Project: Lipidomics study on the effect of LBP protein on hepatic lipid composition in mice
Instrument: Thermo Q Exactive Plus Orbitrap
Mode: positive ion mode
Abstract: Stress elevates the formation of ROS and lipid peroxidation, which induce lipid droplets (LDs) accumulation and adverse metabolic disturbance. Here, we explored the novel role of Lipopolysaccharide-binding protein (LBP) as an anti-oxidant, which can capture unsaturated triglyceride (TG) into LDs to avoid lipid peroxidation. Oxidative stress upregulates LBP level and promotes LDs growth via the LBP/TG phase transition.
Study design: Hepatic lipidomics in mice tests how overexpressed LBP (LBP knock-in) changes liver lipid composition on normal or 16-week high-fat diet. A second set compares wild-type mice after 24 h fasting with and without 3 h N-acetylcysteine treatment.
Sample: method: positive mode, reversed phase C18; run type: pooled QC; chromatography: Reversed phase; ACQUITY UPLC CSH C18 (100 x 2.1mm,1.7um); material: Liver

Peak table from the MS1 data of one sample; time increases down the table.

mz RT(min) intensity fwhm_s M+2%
838.8261 17.71 1.3e7 6 -
986.9154 17.74 4.4e7 6 35
960.8993 17.76 1.7e8 6 28
934.8834 17.78 2.0e8 5 23
939.8389 17.78 1.3e7 5 22
908.8675 17.80 3.9e7 6 20
918.8900 17.89 1.3e7 6 -
892.8732 17.91 2.3e7 5 22
866.8580 17.91 1.2e7 5 -
988.9315 17.95 2.8e7 5 29
962.9154 17.97 2.8e7 5 24
1195.1308 18.04 1.1e7 5 47
1049.9320 18.06 2.2e7 5 31
1066.9578 18.08 8.1e7 8 33
793.6895 18.10 2.0e7 15 19
1263.1929 18.24 3.8e7 5 50
1094.9894 18.26 1.5e7 7 -
1066.9578 18.28 6.2e7 5 31
1071.0121 18.28 1.4e7 5 31
1151.0524 18.28 1.4e7 5 38
1049.9319 18.28 1.4e7 5 32
1098.0315 18.28 1.2e7 5 15
1331.2555 18.39 2.9e7 5 55
1066.9583 18.41 7.9e7 5 30
1099.0424 18.41 3.8e7 5 34
1125.0582 18.41 2.8e7 5 36
1073.0265 18.41 1.9e7 5 31
1151.0555 18.41 1.6e7 7 38
1127.0730 18.55 4.9e7 6 35
1101.0575 18.57 3.3e7 6 32
1153.0891 18.57 1.3e7 6 44
1155.1047 18.68 2.1e7 6 36
1129.0893 18.71 1.8e7 6 34
874.7907 20.58 3.5e7 6 -
902.8204 20.58 1.6e7 6 -
904.8344 20.58 1.2e7 6 22
876.8050 20.60 4.9e7 6 24
881.7600 20.60 1.5e7 8 22
879.7452 20.60 1.2e7 8 -
877.8090 20.77 1.7e7 6 14
